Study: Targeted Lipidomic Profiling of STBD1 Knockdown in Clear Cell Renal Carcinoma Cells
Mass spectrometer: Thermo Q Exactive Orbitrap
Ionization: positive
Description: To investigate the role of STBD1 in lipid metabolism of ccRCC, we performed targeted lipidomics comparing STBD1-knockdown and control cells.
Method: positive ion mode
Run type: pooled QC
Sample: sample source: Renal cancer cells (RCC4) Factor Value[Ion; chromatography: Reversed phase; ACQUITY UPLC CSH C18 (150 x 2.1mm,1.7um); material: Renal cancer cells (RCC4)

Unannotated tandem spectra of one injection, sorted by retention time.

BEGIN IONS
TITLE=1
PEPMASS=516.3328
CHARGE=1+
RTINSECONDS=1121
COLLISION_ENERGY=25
301.0743 16
267.4909 21
238.5247 18
169.4903 16
114.6390 18
104.4806 18
102.1282 100
97.4845 24
END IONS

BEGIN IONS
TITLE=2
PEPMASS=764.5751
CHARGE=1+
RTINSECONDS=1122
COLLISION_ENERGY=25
102.1283 100
END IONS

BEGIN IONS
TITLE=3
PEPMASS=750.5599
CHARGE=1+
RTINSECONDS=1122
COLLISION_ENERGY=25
312.0516 3
197.4393 3
135.7787 3
97.4840 6
88.1127 100
END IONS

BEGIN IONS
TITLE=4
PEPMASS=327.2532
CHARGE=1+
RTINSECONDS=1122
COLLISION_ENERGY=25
327.2524 99
225.2220 25
133.0865 42
127.1121 100
109.1016 56
95.0862 45
89.0604 72
81.0706 44
80.9483 34
END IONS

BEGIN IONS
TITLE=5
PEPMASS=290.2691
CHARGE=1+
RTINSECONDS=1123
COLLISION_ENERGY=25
290.2677 100
282.2757 4
242.2480 13
232.9796 4
125.9749 4
82.0136 3
END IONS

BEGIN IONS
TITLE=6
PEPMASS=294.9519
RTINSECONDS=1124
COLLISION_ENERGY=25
294.9522 100
277.2161 42
137.8338 21
110.9574 19
END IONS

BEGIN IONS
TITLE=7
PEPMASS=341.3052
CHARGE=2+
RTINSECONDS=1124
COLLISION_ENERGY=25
341.3062 100
229.8214 47
97.4846 63
95.0863 67
83.0861 61
END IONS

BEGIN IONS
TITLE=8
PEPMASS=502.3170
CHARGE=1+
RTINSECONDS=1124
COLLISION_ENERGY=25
248.1694 9
104.7366 10
101.6888 12
100.8863 10
97.4804 36
93.1436 8
88.1127 100
END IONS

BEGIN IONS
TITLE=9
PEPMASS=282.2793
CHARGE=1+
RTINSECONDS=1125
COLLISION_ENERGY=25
282.2782 100
265.2528 22
247.2426 19
128.0395 11
95.0863 16
83.0862 13
81.0704 19
80.9485 35
END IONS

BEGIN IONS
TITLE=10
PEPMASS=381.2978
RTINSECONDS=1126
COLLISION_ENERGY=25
381.2997 100
340.3989 30
305.5314 31
300.4410 23
163.4477 25
97.4851 37
97.4794 58
84.5673 25
83.3997 22
END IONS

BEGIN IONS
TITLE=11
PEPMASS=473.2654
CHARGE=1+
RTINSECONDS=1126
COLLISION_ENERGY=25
183.2623 43
140.1322 45
97.4849 100
97.4792 85
82.7241 38
75.6981 37
END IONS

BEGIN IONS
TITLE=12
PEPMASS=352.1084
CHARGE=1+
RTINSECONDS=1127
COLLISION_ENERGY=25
130.6027 6
102.1283 100
97.4833 10
84.3673 6
END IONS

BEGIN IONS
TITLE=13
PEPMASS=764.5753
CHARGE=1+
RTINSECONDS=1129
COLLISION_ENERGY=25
102.1283 100
END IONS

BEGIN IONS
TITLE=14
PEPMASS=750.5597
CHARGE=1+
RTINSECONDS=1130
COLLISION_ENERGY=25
493.9178 3
331.1302 3
285.1660 3
263.0888 3
88.1127 100
END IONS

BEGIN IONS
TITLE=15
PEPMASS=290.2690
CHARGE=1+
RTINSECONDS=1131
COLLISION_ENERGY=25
290.2679 100
242.2480 14
160.8255 3
122.0815 6
END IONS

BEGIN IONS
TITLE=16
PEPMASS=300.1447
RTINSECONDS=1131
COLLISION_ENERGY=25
300.1448 100
271.1983 4
111.7898 4
88.0689 3
END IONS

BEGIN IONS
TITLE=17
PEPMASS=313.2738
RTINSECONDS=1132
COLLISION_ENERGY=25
313.2729 100
287.1786 21
271.2267 56
235.2041 18
226.0004 19
217.1953 18
203.2336 20
157.0669 19
133.1014 24
123.1169 19
109.1017 28
104.8848 15
97.1018 39
95.0862 46
85.0653 19
83.0863 33
81.0707 28
80.9487 32
79.9654 16
END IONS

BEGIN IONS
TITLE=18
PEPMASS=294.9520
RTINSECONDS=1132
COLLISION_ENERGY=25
294.9524 100
277.2159 45
264.2286 22
263.7655 21
140.9196 26
109.1011 25
END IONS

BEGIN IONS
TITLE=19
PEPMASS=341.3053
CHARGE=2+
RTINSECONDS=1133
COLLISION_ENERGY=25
376.9288 34
341.3063 56
299.2593 53
239.8379 36
222.6002 30
190.9118 29
142.1121 32
127.7537 31
110.0336 30
109.1012 51
97.4818 100
95.0861 69
90.9471 29
89.1886 27
END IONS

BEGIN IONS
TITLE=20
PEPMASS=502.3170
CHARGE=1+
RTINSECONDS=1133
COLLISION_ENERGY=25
408.9162 8
313.9169 9
269.0030 10
88.1126 100
END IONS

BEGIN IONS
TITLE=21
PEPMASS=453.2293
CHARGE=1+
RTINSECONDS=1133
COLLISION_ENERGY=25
175.8692 3
102.1283 100
89.0602 2
END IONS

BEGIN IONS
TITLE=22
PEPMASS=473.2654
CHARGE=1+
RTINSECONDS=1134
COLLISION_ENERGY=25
347.1965 98
292.2980 96
268.2251 100
167.9652 98
76.9456 98
END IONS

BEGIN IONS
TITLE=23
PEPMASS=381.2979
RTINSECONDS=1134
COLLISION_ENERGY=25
381.2976 100
354.8008 34
121.2966 25
98.6309 27
97.4839 82
97.4781 40
87.1590 27
75.0800 28
END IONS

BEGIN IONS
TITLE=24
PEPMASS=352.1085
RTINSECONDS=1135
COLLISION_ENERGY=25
102.1283 100
101.7062 2
97.4812 3
77.1510 3
END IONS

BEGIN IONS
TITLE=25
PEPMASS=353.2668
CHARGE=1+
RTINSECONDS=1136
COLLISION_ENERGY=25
353.2689 100
303.8817 42
222.2735 37
80.9483 47
END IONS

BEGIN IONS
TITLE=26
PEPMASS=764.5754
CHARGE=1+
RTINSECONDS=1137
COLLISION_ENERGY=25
102.1283 100
END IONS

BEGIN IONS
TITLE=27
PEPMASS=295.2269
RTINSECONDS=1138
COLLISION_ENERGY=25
295.2258 99
277.2160 100
124.8466 45
112.0739 50
81.0188 47
81.0127 49
END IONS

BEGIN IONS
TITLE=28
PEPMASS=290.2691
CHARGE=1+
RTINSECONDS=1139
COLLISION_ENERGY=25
290.2672 100
242.2478 11
122.0811 6
102.0338 4
82.9887 3
END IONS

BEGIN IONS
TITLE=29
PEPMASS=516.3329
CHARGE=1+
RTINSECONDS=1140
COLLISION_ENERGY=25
258.6793 18
217.1866 21
141.3189 20
119.0861 28
102.1284 100
97.4835 26
80.5439 19
END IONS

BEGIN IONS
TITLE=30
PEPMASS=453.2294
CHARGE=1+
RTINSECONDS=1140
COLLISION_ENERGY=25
435.3388 3
102.1283 100
95.0862 3
END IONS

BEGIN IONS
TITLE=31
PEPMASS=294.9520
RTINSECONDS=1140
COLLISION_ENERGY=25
294.9524 100
277.2166 25
151.1124 20
133.1016 19
103.0120 19
END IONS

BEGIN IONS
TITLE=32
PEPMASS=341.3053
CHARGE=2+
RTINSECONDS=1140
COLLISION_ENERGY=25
623.1331 36
533.1378 49
491.0910 38
354.8395 47
341.3058 100
315.8301 35
299.2594 40
223.1798 41
175.0642 42
154.8715 42
141.0912 49
97.4853 42
97.4800 76
97.1021 40
95.0863 74
83.0862 34
81.8099 38
END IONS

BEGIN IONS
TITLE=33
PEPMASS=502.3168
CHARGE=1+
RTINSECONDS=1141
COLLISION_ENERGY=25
241.2220 11
214.5715 9
210.3214 11
175.5831 9
136.8841 10
97.4804 19
93.6080 8
88.1128 100
87.2656 9
END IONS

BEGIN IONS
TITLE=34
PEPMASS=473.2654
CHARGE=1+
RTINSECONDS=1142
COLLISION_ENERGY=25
399.8141 100
370.3915 76
317.8390 79
152.1810 83
95.8582 67
END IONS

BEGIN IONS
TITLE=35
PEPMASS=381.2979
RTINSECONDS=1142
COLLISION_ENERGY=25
381.2984 100
134.0675 21
117.9732 22
78.0071 20
END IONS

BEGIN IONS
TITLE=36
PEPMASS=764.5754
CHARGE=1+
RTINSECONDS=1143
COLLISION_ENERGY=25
102.1283 100
END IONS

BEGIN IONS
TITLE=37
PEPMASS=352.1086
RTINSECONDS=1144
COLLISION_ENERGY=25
312.7325 6
170.9865 5
111.1399 5
102.1283 100
END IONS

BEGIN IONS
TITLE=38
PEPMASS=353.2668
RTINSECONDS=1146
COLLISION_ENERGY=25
353.2682 60
210.9190 29
158.9638 26
123.1164 30
111.1173 24
103.1315 100
80.9485 34
END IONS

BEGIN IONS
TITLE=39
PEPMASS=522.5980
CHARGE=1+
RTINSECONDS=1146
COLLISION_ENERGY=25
522.5977 100
300.5848 3
193.1003 3
133.7149 3
123.4342 3
97.4817 11
END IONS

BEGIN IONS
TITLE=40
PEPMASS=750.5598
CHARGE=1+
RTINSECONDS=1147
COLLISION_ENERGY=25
362.0587 3
88.1128 100
END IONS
